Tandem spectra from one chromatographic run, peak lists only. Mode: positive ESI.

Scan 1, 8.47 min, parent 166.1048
77.001 ... 5
83.059 ... 4
84.046 ... 7
84.063 ... 3
98.068 ... 4
108.999 ... 3
120.077 ... 4
123.092 ... 3
124.087 ... 100
125.084 ... 24
126.062 ... 4
133.041 ... 3
148.085 ... 16
149.074 ... 3

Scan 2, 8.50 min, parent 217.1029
80.938 ... 6
90.976 ... 6
107.058 ... 6
110.094 ... 7
135.091 ... 8
136.086 ... 6
148.086 ... 10
152.107 ... 9
156.056 ... 6
175.094 ... 6
175.120 ... 7
187.093 ... 5
188.118 ... 7
217.105 ... 100

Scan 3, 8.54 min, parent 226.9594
82.026 ... 6
90.978 ... 100
91.981 ... 4
100.078 ... 8
139.084 ... 5
148.086 ... 6
158.965 ... 18
167.064 ... 4
181.049 ... 10
187.097 ... 4
188.083 ... 4

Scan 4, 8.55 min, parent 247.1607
107.971 ... 3
124.086 ... 100
125.091 ... 11
137.105 ... 4
148.086 ... 9
160.077 ... 4
165.112 ... 13
166.111 ... 5
199.998 ... 4
206.137 ... 4
224.968 ... 4
227.092 ... 7
245.146 ... 4
247.162 ... 17

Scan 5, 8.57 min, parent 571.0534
77.063 ... 7
117.091 ... 9
129.002 ... 6
184.893 ... 8
186.119 ... 13
243.843 ... 6
248.832 ... 10
284.818 ... 7
302.211 ... 11
337.110 ... 14
504.928 ... 7
524.685 ... 6
568.375 ... 13
571.052 ... 100

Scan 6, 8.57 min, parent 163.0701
105.032 ... 79
116.977 ... 30
121.076 ... 39
122.084 ... 30
124.083 ... 100
136.059 ... 43
140.080 ... 59
141.082 ... 57
146.097 ... 54
148.072 ... 36
148.097 ... 45

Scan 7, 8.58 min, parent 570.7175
81.031 ... 9
117.089 ... 19
137.098 ... 7
175.135 ... 12
184.884 ... 13
219.030 ... 6
247.830 ... 10
337.104 ... 11
381.136 ... 8
532.502 ... 7
559.809 ... 7
567.279 ... 8
569.033 ... 9
570.720 ... 100

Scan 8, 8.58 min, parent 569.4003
117.087 ... 28
203.177 ... 32
226.949 ... 100
247.167 ... 27
257.078 ... 28
267.182 ... 36
273.150 ... 28
305.871 ... 25
337.098 ... 46
338.108 ... 25
516.561 ... 34
516.856 ... 28
567.399 ... 38
567.562 ... 27

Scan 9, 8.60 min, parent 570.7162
81.030 ... 7
99.083 ... 5
117.093 ... 7
157.105 ... 7
175.134 ... 9
186.128 ... 15
233.170 ... 5
244.167 ... 10
273.186 ... 8
276.041 ... 4
337.092 ... 4
567.363 ... 7
568.412 ... 7
570.720 ... 100

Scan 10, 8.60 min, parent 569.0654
90.977 ... 41
117.090 ... 100
175.130 ... 67
215.144 ... 37
226.949 ... 59
264.884 ... 35
273.193 ... 67
314.207 ... 47
527.357 ... 40
548.338 ... 39
565.569 ... 39
565.986 ... 40
566.580 ... 34
567.359 ... 47

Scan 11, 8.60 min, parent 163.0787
94.064 ... 24
105.031 ... 68
107.061 ... 83
121.070 ... 29
122.069 ... 100
124.086 ... 45
130.078 ... 25
132.065 ... 20
135.091 ... 44
136.090 ... 44
145.071 ... 20
151.979 ... 32

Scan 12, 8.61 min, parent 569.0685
81.028 ... 81
117.091 ... 68
158.961 ... 39
175.130 ... 54
186.123 ... 100
215.142 ... 40
216.134 ... 59
235.195 ... 41
244.175 ... 40
248.160 ... 40
273.186 ... 38
282.284 ... 46
337.103 ... 77
560.579 ... 60

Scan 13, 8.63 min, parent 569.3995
81.030 ... 51
117.090 ... 100
175.133 ... 47
186.124 ... 100
291.218 ... 47
328.928 ... 44
337.106 ... 71
351.690 ... 39
448.288 ... 42
517.564 ... 45
551.450 ... 43
557.427 ... 45
563.374 ... 37
566.571 ... 43

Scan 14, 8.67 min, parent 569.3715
92.899 ... 32
158.962 ... 62
186.124 ... 76
226.951 ... 46
233.178 ... 70
244.169 ... 47
248.144 ... 31
250.892 ... 35
310.312 ... 64
337.104 ... 100
346.788 ... 38
500.896 ... 41
566.589 ... 38
567.375 ... 44

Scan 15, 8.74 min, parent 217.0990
80.947 ... 19
90.979 ... 20
147.067 ... 7
153.911 ... 7
158.090 ... 6
159.084 ... 6
172.088 ... 9
177.092 ... 8
217.102 ... 100

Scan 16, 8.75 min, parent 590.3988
186.123 ... 13
254.061 ... 8
273.187 ... 7
337.104 ... 9
371.239 ... 6
382.722 ... 6
583.387 ... 9
587.416 ... 7
587.491 ... 10
587.549 ... 97
588.376 ... 7
588.561 ... 57
588.888 ... 8
590.401 ... 100

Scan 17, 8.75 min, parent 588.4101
81.031 ... 69
117.091 ... 100
158.965 ... 52
184.893 ... 60
215.143 ... 47
233.176 ... 59
234.182 ... 37
244.164 ... 94
300.952 ... 38
313.196 ... 44
313.986 ... 42
337.108 ... 76
386.967 ... 57
575.940 ... 44

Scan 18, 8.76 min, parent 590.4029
81.031 ... 14
117.091 ... 13
175.132 ... 7
186.123 ... 7
215.148 ... 5
244.167 ... 8
337.104 ... 8
416.269 ... 5
587.550 ... 100
588.362 ... 5
588.410 ... 7
588.551 ... 49
588.896 ... 6
590.402 ... 98

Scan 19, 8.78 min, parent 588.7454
117.090 ... 59
175.131 ... 26
184.893 ... 29
185.886 ... 33
186.123 ... 100
216.924 ... 27
247.841 ... 48
273.186 ... 60
310.309 ... 44
310.709 ... 26
313.195 ... 47
325.225 ... 41
494.894 ... 27
585.477 ... 25

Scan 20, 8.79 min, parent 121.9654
95.054 ... 2
121.966 ... 100

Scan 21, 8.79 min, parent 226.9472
90.977 ... 100
111.056 ... 8
111.079 ... 12
119.980 ... 14
145.078 ... 7
155.070 ... 9
158.962 ... 48
161.965 ... 6
168.038 ... 12
171.994 ... 8
184.973 ... 8
200.137 ... 7
210.105 ... 6
211.127 ... 7

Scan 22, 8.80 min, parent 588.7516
78.037 ... 35
81.032 ... 99
115.075 ... 46
117.095 ... 100
186.124 ... 63
215.145 ... 43
216.149 ... 45
226.953 ... 53
290.941 ... 35
371.234 ... 47
420.876 ... 33
558.023 ... 38
586.055 ... 41
586.490 ... 44

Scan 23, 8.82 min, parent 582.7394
117.092 ... 69
123.116 ... 62
156.103 ... 69
157.123 ... 52
175.133 ... 97
184.897 ... 56
244.167 ... 55
247.829 ... 100
263.959 ... 52
270.852 ... 44
273.184 ... 66
302.207 ... 77
337.115 ... 47
389.254 ... 69

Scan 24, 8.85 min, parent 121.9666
95.054 ... 1
98.940 ... 1
100.948 ... 1
107.059 ... 1
111.017 ... 1
121.966 ... 100

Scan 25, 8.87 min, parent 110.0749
82.938 ... 4
97.008 ... 22
97.871 ... 5
106.016 ... 26
108.070 ... 4
110.072 ... 100

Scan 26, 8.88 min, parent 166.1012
81.042 ... 2
83.060 ... 4
107.058 ... 4
121.073 ... 2
123.093 ... 3
124.087 ... 93
125.083 ... 16
141.071 ... 3
146.071 ... 3
148.086 ... 10
149.075 ... 5
149.098 ... 4
150.055 ... 3
166.098 ... 100

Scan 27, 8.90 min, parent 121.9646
82.066 ... 1
98.945 ... 2
121.965 ... 100

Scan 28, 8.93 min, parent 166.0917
83.061 ... 2
84.044 ... 7
84.063 ... 2
107.057 ... 4
108.067 ... 3
123.086 ... 3
124.086 ... 100
125.081 ... 18
126.065 ... 4
136.092 ... 4
148.086 ... 11
148.109 ... 2
149.064 ... 3

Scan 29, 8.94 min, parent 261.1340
90.978 ... 14
107.966 ... 5
126.023 ... 10
160.121 ... 6
161.104 ... 5
172.096 ... 6
187.121 ... 7
193.138 ... 7
201.102 ... 8
202.106 ... 6
202.136 ... 6
204.115 ... 5
205.195 ... 7
261.131 ... 100

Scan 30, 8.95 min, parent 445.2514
90.957 ... 6
90.976 ... 8
107.969 ... 17
195.108 ... 7
195.977 ... 8
252.878 ... 8
259.026 ... 9
263.966 ... 7
286.120 ... 9
305.950 ... 7
399.232 ... 21
429.291 ... 7
443.239 ... 7
443.337 ... 100

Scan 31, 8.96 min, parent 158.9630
90.976 ... 100
94.943 ... 9
117.955 ... 6
131.086 ... 11
132.053 ... 8
134.983 ... 9
141.086 ... 10

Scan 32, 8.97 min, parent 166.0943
83.057 ... 3
84.044 ... 3
85.042 ... 2
107.059 ... 3
122.085 ... 2
123.094 ... 4
124.086 ... 79
125.072 ... 6
125.110 ... 3
138.068 ... 3
148.083 ... 4
149.082 ... 7
150.058 ... 2
166.097 ... 100

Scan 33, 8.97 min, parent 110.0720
82.066 ... 5
87.004 ... 3
97.010 ... 17
106.017 ... 9
108.076 ... 3
110.070 ... 100

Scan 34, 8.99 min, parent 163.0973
82.064 ... 5
105.043 ... 3
114.979 ... 6
118.068 ... 4
122.070 ... 9
123.087 ... 3
124.085 ... 5
133.975 ... 3
135.105 ... 3
147.075 ... 5
148.088 ... 14
163.098 ... 100

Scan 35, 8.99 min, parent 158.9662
90.977 ... 100
100.091 ... 8
112.088 ... 9

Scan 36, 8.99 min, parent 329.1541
87.980 ... 11
90.976 ... 10
105.035 ... 12
124.097 ... 7
149.061 ... 53
154.064 ... 7
177.018 ... 6
188.069 ... 8
207.123 ... 23
214.895 ... 10
269.126 ... 8
283.149 ... 11
327.167 ... 7
329.154 ... 100

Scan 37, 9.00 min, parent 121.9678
83.061 ... 2
96.080 ... 2
107.015 ... 3
108.066 ... 2
121.965 ... 100

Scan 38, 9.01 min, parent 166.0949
84.046 ... 2
84.068 ... 3
97.066 ... 2
107.059 ... 3
124.028 ... 3
124.087 ... 70
125.081 ... 7
126.079 ... 2
128.105 ... 2
132.086 ... 2
133.821 ... 2
148.085 ... 9
149.086 ... 5
166.097 ... 100

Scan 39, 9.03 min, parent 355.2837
124.086 ... 4
132.094 ... 5
170.031 ... 6
184.893 ... 4
189.128 ... 6
211.035 ... 6
218.914 ... 4
226.949 ... 10
254.125 ... 5
255.129 ... 4
307.170 ... 5
311.166 ... 5
353.206 ... 6
355.281 ... 100

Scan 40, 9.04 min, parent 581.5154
129.090 ... 53
184.070 ... 43
185.134 ... 47
199.180 ... 57
200.117 ... 100
235.967 ... 74
258.902 ... 43
263.234 ... 62
264.245 ... 43
281.247 ... 85
282.274 ... 80
283.268 ... 68
564.565 ... 47
578.657 ... 46

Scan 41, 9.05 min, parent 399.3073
184.890 ... 3
216.923 ... 3
226.957 ... 3
239.086 ... 4
261.019 ... 3
298.064 ... 4
300.199 ... 3
328.978 ... 3
374.762 ... 4
397.162 ... 8
397.215 ... 4
397.289 ... 5
397.322 ... 8
399.308 ... 100

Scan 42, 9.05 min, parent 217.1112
80.949 ... 87
82.949 ... 60
90.978 ... 100
145.026 ... 31
148.088 ... 26
159.084 ... 35
175.079 ... 28
176.049 ... 24
189.114 ... 31
190.096 ... 50
199.032 ... 25
215.167 ... 32

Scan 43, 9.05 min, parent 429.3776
90.978 ... 27
158.965 ... 14
165.091 ... 34
177.094 ... 12
191.105 ... 17
205.119 ... 19
219.133 ... 9
226.950 ... 41
355.095 ... 7
387.016 ... 8
393.778 ... 10
427.242 ... 17
427.304 ... 100
429.375 ... 67

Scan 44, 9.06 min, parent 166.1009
80.946 ... 3
83.059 ... 5
97.106 ... 4
107.063 ... 4
108.083 ... 2
121.075 ... 2
123.093 ... 5
124.087 ... 85
125.081 ... 9
126.088 ... 2
148.088 ... 14
149.072 ... 5
166.098 ... 100

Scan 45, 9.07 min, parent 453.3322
83.086 ... 7
136.989 ... 9
140.070 ... 7
182.897 ... 10
187.040 ... 43
195.968 ... 7
216.926 ... 14
266.096 ... 10
338.118 ... 14
352.973 ... 8
451.249 ... 7
451.283 ... 14
451.326 ... 7
453.334 ... 100

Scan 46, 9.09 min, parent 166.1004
83.062 ... 5
84.044 ... 3
84.080 ... 2
86.060 ... 4
107.067 ... 3
124.086 ... 100
125.081 ... 13
125.104 ... 4
126.075 ... 3
148.087 ... 10
149.068 ... 3
150.091 ... 4
166.097 ... 96

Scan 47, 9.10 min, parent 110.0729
93.043 ... 1
97.009 ... 6
97.130 ... 2
98.005 ... 2
98.950 ... 1
106.129 ... 1
110.071 ... 100

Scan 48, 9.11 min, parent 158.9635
90.977 ... 100
91.129 ... 7
92.013 ... 5
102.086 ... 7
115.962 ... 10
144.078 ... 5

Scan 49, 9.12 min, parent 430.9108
90.974 ... 23
149.097 ... 17
163.109 ... 8
165.089 ... 32
166.093 ... 11
205.118 ... 10
226.951 ... 100
258.010 ... 11
365.137 ... 10
428.306 ... 21
429.254 ... 15
429.280 ... 26
429.319 ... 28
429.374 ... 78

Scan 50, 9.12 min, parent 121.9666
95.058 ... 2
103.954 ... 2
111.111 ... 2
121.966 ... 100

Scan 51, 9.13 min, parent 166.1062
83.062 ... 8
84.044 ... 5
107.060 ... 5
124.086 ... 100
125.082 ... 17
144.904 ... 3
148.083 ... 8
149.085 ... 5
149.105 ... 2

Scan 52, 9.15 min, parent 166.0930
81.042 ... 2
84.045 ... 5
94.063 ... 3
106.063 ... 2
107.058 ... 3
123.078 ... 3
124.050 ... 4
124.087 ... 100
125.083 ... 23
126.087 ... 2
147.092 ... 2
148.087 ... 16
149.065 ... 3
150.077 ... 2

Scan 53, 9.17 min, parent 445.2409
90.975 ... 7
107.968 ... 13
128.954 ... 7
140.974 ... 9
175.037 ... 9
179.069 ... 11
192.031 ... 7
195.970 ... 7
206.904 ... 9
259.039 ... 14
331.945 ... 9
443.227 ... 17
443.331 ... 79
445.237 ... 100

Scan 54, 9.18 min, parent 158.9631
87.042 ... 6
90.977 ... 100
91.980 ... 5
121.967 ... 7
135.971 ... 4

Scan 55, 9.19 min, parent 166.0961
82.031 ... 2
83.061 ... 2
84.046 ... 5
85.045 ... 2
107.064 ... 4
109.046 ... 2
123.089 ... 2
124.087 ... 74
125.074 ... 7
148.088 ... 4
149.089 ... 3
151.013 ... 3
166.098 ... 100

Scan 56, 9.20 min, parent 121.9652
83.061 ... 3
92.935 ... 2
95.057 ... 2
96.069 ... 2
98.949 ... 1
108.944 ... 2
121.967 ... 100

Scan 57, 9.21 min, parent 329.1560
90.978 ... 24
143.111 ... 7
149.058 ... 24
151.096 ... 8
168.077 ... 7
191.969 ... 8
208.128 ... 7
213.076 ... 7
261.056 ... 9
283.129 ... 7
283.155 ... 15
289.099 ... 8
327.250 ... 7
329.156 ... 100

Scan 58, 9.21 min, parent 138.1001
97.076 ... 15
110.072 ... 5
116.971 ... 8
120.032 ... 5
120.057 ... 8
121.077 ... 11
123.070 ... 6
138.101 ... 100

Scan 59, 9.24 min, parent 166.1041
80.948 ... 2
83.061 ... 5
84.043 ... 4
84.060 ... 3
97.081 ... 2
107.061 ... 5
124.087 ... 100
125.067 ... 7
125.084 ... 3
136.074 ... 2
138.106 ... 4
148.086 ... 5
149.066 ... 4
149.089 ... 4

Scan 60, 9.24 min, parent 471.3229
135.001 ... 8
200.850 ... 7
200.951 ... 18
207.199 ... 6
255.058 ... 8
264.926 ... 9
277.177 ... 7
295.891 ... 13
337.105 ... 55
338.036 ... 6
375.208 ... 7
383.764 ... 7
469.359 ... 11
471.329 ... 100

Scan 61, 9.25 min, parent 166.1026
83.061 ... 5
84.046 ... 4
85.037 ... 3
86.060 ... 2
107.058 ... 4
122.061 ... 2
123.090 ... 5
124.037 ... 4
124.059 ... 3
124.087 ... 100
125.082 ... 19
148.084 ... 10
149.084 ... 6
150.086 ... 2

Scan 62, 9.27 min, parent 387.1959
80.946 ... 6
148.012 ... 6
184.978 ... 9
233.128 ... 5
236.128 ... 6
244.846 ... 6
264.909 ... 8
267.153 ... 6
303.721 ... 6
327.205 ... 6
341.126 ... 6
345.194 ... 6
385.247 ... 32
387.197 ... 100

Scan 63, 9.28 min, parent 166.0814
83.063 ... 5
84.044 ... 5
107.058 ... 2
108.062 ... 4
124.087 ... 100
125.079 ... 13
125.112 ... 3
148.084 ... 6
148.998 ... 3
149.082 ... 3

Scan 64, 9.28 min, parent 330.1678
105.031 ... 16
124.086 ... 17
132.997 ... 11
149.059 ... 100
150.064 ... 18
152.959 ... 9
162.912 ... 11
207.097 ... 10
207.129 ... 16
235.883 ... 11
261.133 ... 9
283.151 ... 11
328.193 ... 11
330.165 ... 33

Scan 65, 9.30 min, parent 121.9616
80.050 ... 1
82.064 ... 1
90.937 ... 1
95.054 ... 1
103.955 ... 3
121.966 ... 100

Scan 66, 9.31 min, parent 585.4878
191.012 ... 19
195.971 ... 35
235.960 ... 23
255.927 ... 17
258.997 ... 17
494.897 ... 76
571.682 ... 16
581.884 ... 22
582.360 ... 73
582.812 ... 20
582.870 ... 72
583.374 ... 90
583.447 ... 21
585.482 ... 100

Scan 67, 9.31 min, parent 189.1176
87.966 ... 51
87.977 ... 69
104.008 ... 37
105.001 ... 32
110.080 ... 53
121.082 ... 46
122.021 ... 100
125.063 ... 50
131.067 ... 63
162.098 ... 53
173.082 ... 84
183.976 ... 31

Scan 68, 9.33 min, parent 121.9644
80.941 ... 1
83.063 ... 2
106.051 ... 2
121.966 ... 100

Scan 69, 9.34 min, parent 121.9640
80.943 ... 1
100.948 ... 1
103.954 ... 2
104.954 ... 2
119.119 ... 1
120.079 ... 1
121.966 ... 100

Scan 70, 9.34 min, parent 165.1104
83.039 ... 4
83.061 ... 17
84.055 ... 3
107.060 ... 7
121.085 ... 4
123.092 ... 3
124.085 ... 100
125.079 ... 9
134.077 ... 4
136.086 ... 5
137.107 ... 4
148.089 ... 26
151.120 ... 5
165.113 ... 56

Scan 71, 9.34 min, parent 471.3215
90.977 ... 62
162.940 ... 65
175.056 ... 52
177.012 ... 73
189.131 ... 65
208.901 ... 60
217.043 ... 54
221.027 ... 52
275.123 ... 54
282.879 ... 50
337.105 ... 100
338.110 ... 98
433.258 ... 71
469.374 ... 75

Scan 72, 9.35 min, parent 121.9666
92.051 ... 1
95.057 ... 1
98.952 ... 1
121.966 ... 100

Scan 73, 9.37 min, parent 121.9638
103.955 ... 1
107.064 ... 2
121.966 ... 100

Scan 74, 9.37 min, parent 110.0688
82.068 ... 5
83.059 ... 3
88.006 ... 2
98.948 ... 4
106.020 ... 5
107.875 ... 2
110.071 ... 100

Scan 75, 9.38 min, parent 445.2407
184.889 ... 7
195.968 ... 6
226.954 ... 4
238.920 ... 7
261.854 ... 5
262.018 ... 5
263.958 ... 7
343.162 ... 6
361.276 ... 4
399.232 ... 7
443.214 ... 6
443.267 ... 10
443.336 ... 47
445.238 ... 100

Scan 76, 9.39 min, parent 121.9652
83.063 ... 3
107.058 ... 2
108.942 ... 1
121.965 ... 100

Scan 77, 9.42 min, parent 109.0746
97.007 ... 17
109.079 ... 100

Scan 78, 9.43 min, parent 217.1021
80.948 ... 16
90.977 ... 5
111.095 ... 3
147.092 ... 4
153.936 ... 3
158.071 ... 3
160.090 ... 3
161.057 ... 2
175.126 ... 2
176.117 ... 9
215.099 ... 5
217.106 ... 100

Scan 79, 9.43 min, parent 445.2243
90.976 ... 9
100.107 ... 6
151.151 ... 6
152.959 ... 7
184.892 ... 8
226.954 ... 19
317.217 ... 6
333.104 ... 10
343.175 ... 6
389.154 ... 6
399.236 ... 15
422.985 ... 7
443.213 ... 7
443.335 ... 100

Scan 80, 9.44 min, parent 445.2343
107.967 ... 4
139.074 ... 4
158.965 ... 8
195.967 ... 10
226.951 ... 9
255.119 ... 5
259.039 ... 5
309.194 ... 4
341.179 ... 5
389.167 ... 9
390.169 ... 4
443.226 ... 8
443.335 ... 47
445.236 ... 100

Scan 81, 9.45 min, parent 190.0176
87.979 ... 100
103.990 ... 24
104.008 ... 66
131.024 ... 23
132.042 ... 29
134.033 ... 20
137.067 ... 22
145.076 ... 21
147.010 ... 80
148.087 ... 30
149.075 ... 48
160.083 ... 28
173.069 ... 22
175.993 ... 22

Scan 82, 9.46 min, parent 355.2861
90.974 ... 5
124.089 ... 4
135.091 ... 4
149.111 ... 5
158.964 ... 6
191.120 ... 5
210.072 ... 4
218.933 ... 5
230.138 ... 6
321.276 ... 7
325.196 ... 5
353.196 ... 16
353.267 ... 5
355.281 ... 100

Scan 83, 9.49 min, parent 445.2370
101.071 ... 5
177.028 ... 5
179.066 ... 9
259.046 ... 4
315.093 ... 6
331.940 ... 5
333.094 ... 5
343.164 ... 5
389.169 ... 8
399.234 ... 8
400.232 ... 6
443.227 ... 6
443.334 ... 35
445.237 ... 100

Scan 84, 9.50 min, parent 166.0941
83.947 ... 2
84.044 ... 3
85.041 ... 3
107.061 ... 3
108.042 ... 5
124.087 ... 91
125.080 ... 9
148.090 ... 10
149.095 ... 3
166.098 ... 100

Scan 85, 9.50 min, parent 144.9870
121.966 ... 100
122.969 ... 4
123.966 ... 4
131.962 ... 11

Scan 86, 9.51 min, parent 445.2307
80.950 ... 5
90.977 ... 4
162.997 ... 4
179.065 ... 6
181.046 ... 4
315.092 ... 6
331.941 ... 5
389.135 ... 4
389.175 ... 5
399.229 ... 10
443.216 ... 6
443.261 ... 8
443.333 ... 28
445.235 ... 100

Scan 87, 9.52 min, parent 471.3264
101.068 ... 10
113.059 ... 4
123.043 ... 8
144.112 ... 5
170.030 ... 7
185.026 ... 4
207.090 ... 4
252.883 ... 7
295.908 ... 5
337.104 ... 28
338.108 ... 7
341.904 ... 4
469.104 ... 4
471.329 ... 100

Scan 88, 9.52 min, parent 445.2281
175.112 ... 6
179.067 ... 10
195.970 ... 9
213.980 ... 7
226.949 ... 17
240.035 ... 6
277.203 ... 8
331.943 ... 6
341.193 ... 7
371.152 ... 10
389.164 ... 9
443.218 ... 7
443.269 ... 11
443.334 ... 100

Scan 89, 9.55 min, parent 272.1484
135.002 ... 11
149.070 ... 8
149.109 ... 6
165.010 ... 6
185.101 ... 6
189.114 ... 10
197.067 ... 6
204.986 ... 6
230.102 ... 11
230.141 ... 60
231.125 ... 28
254.090 ... 8
270.270 ... 10
272.150 ... 100

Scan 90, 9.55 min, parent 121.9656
82.064 ... 1
103.954 ... 1
107.070 ... 1
121.965 ... 100

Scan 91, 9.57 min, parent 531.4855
90.976 ... 4
158.961 ... 8
191.015 ... 5
217.938 ... 4
226.948 ... 15
240.049 ... 4
249.872 ... 4
325.136 ... 3
337.105 ... 5
346.967 ... 5
529.020 ... 4
529.091 ... 4
529.436 ... 4
531.488 ... 100

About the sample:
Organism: Homo sapiens
Mass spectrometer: impact
Study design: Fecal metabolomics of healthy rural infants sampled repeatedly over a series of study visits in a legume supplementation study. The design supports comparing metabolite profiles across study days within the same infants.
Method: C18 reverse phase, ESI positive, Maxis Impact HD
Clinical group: healthy
Extract: ethanol-water (9:1)
Material: feces
Time: day 24
Dataset: Malawi Legume Study
